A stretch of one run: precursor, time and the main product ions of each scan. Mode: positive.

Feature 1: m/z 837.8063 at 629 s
564.5048	999
538.4878	680
578.5175	625
563.5009	409
537.4877	340
577.5170	254
552.5063	191
551.5048	139
566.5199	103
550.4909	103
592.5424	57
549.4907	40
565.5342	36
591.5300	31
565.5138	31
580.5325	30
536.4727	30
535.4677	30

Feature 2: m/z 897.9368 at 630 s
894.7538	999
264.2691	95
880.7406	72
624.5021	65
616.6309	62
599.5057	61
614.6201	56
617.5615	51
600.5098	51
615.5356	51
593.5391	49
265.2740	45
614.5145	45
894.8738	44
615.5201	44
576.5059	42
626.5154	41
612.5110	38

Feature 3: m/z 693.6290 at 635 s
370.3555	999
371.3594	912
372.3613	650
693.6246	474
369.3533	195
175.1476	64
633.4507	61
176.1496	61
259.2401	59
161.1294	54
205.1839	52
260.2495	39
162.1376	39
190.1728	38
147.1166	37
135.1169	32
148.1234	30
257.2328	29

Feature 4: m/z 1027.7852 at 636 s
195.0367	999
957.7788	358
603.5340	175
577.5202	143
957.8160	138
967.8093	111
116.9665	100
168.9835	96
605.5248	66
881.7474	53
704.4396	24

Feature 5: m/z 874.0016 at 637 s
576.5075	999
856.7385	573
603.5336	431
575.4993	399
617.6217	383
602.5210	320
265.2746	301
578.5211	271
599.4999	247
573.4734	227
600.5057	214
577.5325	200
574.4924	199
264.2707	193
859.7648	174
616.6254	162
615.6287	147
601.5336	146

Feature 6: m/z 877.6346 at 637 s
578.5200	999
604.5359	718
577.5164	656
603.5322	397
576.5049	68
580.5347	58
860.7761	47
575.5016	43
579.5298	39
265.2518	26
875.0172	25

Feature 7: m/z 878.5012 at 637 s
578.5209	999
604.5350	698
577.5164	536
579.5235	427
603.5334	336
605.5375	289
576.5048	95
580.5377	62
575.5008	36
860.7723	32
265.2504	30
861.7796	29
606.5517	25

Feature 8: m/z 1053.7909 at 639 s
1053.8011	999
195.0358	986
116.9693	71
613.2038	33
732.5194	27

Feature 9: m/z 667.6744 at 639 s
370.3550	999
369.3515	825
161.1329	53
147.1175	48
135.1176	34
243.2105	33
175.1482	29
244.2142	24
149.1331	22
369.1858	22
233.2262	21
162.1363	21
287.2733	21
257.2262	20
259.2415	20

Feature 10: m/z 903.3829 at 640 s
603.5320	999
601.5161	466
605.5496	412
604.5364	113
602.5208	66
885.7838	65
606.5524	56
629.5476	45
577.5122	39
575.5048	29
886.7930	27
339.2876	24
884.8676	20

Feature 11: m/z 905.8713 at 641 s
605.5394	999
606.5450	953
604.5314	863
603.5228	634
607.5576	434
608.5585	411
576.5026	213
602.5211	212
632.5646	198
888.7964	135
575.5026	130
631.5640	109
634.5795	45
601.5187	42
578.5190	39
870.7902	37
577.5177	36
579.5303	29

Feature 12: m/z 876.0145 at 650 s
602.5228	999
576.5048	789
578.5214	761
575.5014	524
577.5175	438
601.5169	405
604.5369	123
603.5320	113
858.7521	107
815.6529	84
799.6290	76
602.5593	73
576.5447	52
576.6760	51
857.7271	45
165.0938	38
263.2381	38
858.7796	27

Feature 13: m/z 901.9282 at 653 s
579.5314	999
602.5190	280
601.5123	155
604.5353	134
577.7001	98
253.2518	87
603.5280	67
884.7774	58
327.2910	46
580.5485	45
866.7919	29
580.3257	28
619.5643	21

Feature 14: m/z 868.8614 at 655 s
581.5396	999
580.5364	947
579.5322	291

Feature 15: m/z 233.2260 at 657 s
233.2292	999
107.0876	284
163.1494	203
135.1221	101
95.0873	28

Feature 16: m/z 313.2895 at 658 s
313.2884	999
91.0558	301
149.0209	216
243.2114	106
133.1055	98
177.1660	68
147.1209	62
189.1659	47
93.0713	33
119.0881	28
173.1299	22
163.1496	22
135.1156	20
79.0576	15

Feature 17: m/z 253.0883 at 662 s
195.0365	999
116.9696	797
59.0650	446
253.0893	77
134.9800	75
114.9523	29
152.9912	25

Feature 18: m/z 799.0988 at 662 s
411.0455	999
217.0184	603
605.0746	333
799.1081	97
587.0621	43
781.0668	43
393.0444	41
604.0410	25
409.7377	21

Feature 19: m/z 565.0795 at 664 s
371.0540	999
195.0366	283
329.0076	180
310.9964	73
565.0790	66
116.9699	37
268.9492	33
353.0409	22
295.0019	22

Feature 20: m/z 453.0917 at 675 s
259.0636	999
217.0188	455
453.0906	362
258.2522	33

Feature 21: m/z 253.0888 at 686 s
195.0358	999
116.9687	804
59.0643	446
253.0883	98
134.9788	65
152.9889	30
114.9529	30
88.9384	28

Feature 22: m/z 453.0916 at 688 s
259.0650	999
217.0173	301
453.0952	270

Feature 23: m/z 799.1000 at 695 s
411.0465	999
217.0184	539
605.0748	308
799.1045	149
587.0610	61
393.0348	31

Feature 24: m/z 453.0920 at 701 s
259.0650	999
217.0182	344
453.0936	280

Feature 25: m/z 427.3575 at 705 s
427.3517	999
217.0162	361
232.9897	335
185.1174	313
165.0902	183
233.0759	172
233.0146	157
344.9846	90
203.1382	85
139.1111	84
315.2558	67
130.9093	60
367.1835	57
367.0294	57
233.1187	57
339.1528	55
329.0050	54
191.1090	52

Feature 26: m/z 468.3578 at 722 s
468.3548	999
425.3370	197
202.0606	179
188.0450	56
427.0052	44
257.1129	44
159.0436	31
189.0543	29
244.1055	21
195.0359	17
217.0155	9

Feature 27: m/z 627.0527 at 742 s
238.9996	999
433.0280	733
609.0443	455
393.0364	395
627.0536	209
217.0177	145
450.9777	80
540.8848	32
348.8728	26

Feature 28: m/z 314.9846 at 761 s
284.9650	999
254.9711	630
212.9057	575
120.9839	434
232.9934	387
116.9682	366
196.8996	316
273.9716	280
255.0004	270
212.9156	247
148.9878	206
149.0611	206

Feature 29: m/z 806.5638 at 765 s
806.5664	999
743.4550	152
721.4747	130
184.0730	110
747.4929	53
623.4988	34
788.5765	7
451.2203	7
746.4615	6
601.5150	5

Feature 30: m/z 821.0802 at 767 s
609.0456	999
433.0275	989
803.0686	983
393.0365	856
626.9943	747
239.0001	630
627.0527	622
821.0756	347
217.0179	112
450.9792	75
540.8839	44
613.0374	32
584.9498	27
353.0448	24
411.0468	24
777.0502	21

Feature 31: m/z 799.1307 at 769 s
411.0463	999
217.0180	554
605.0739	365
587.0523	155
781.0814	72
393.0353	25

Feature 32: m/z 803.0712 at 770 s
393.0364	999
803.0693	585
609.0456	394
377.0636	54
217.0185	46
433.0217	30
743.0010	21
391.7999	21

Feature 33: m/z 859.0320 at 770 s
665.0037	999
859.0288	407
448.9933	146

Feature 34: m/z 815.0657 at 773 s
603.0292	999
621.0392	994
797.0568	696
427.0115	554
815.0678	462
445.0229	48
324.9068	45
232.9826	23

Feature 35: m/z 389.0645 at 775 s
195.0365	999
116.9690	314
371.0542	185
389.0644	68
134.9790	52
152.9893	26

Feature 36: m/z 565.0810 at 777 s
371.0535	999
195.0359	208
565.0799	162
329.0073	135
310.9959	44
268.9516	25
116.9685	25
353.0455	23

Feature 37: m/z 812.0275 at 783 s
618.0033	999
812.0361	297
441.9883	136
515.9010	37
575.9534	27
531.8973	21

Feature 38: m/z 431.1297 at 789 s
237.0829	999
195.0358	618
116.9689	208

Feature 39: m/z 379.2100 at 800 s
149.0245	999
195.0375	253
214.9532	227
257.0017	166
116.9697	112
101.0649	35

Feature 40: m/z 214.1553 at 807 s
197.1282	999
214.1534	633
155.0810	491
113.0360	477
127.0870	296
85.0405	101
131.0830	88
130.0978	62
84.0841	60
172.1109	43
85.0518	30
140.9980	26

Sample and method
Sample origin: Homo sapiens
Study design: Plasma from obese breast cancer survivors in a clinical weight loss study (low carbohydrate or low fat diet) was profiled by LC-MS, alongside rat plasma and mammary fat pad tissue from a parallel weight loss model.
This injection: method: QTOF positive mode; material: plasma
Title: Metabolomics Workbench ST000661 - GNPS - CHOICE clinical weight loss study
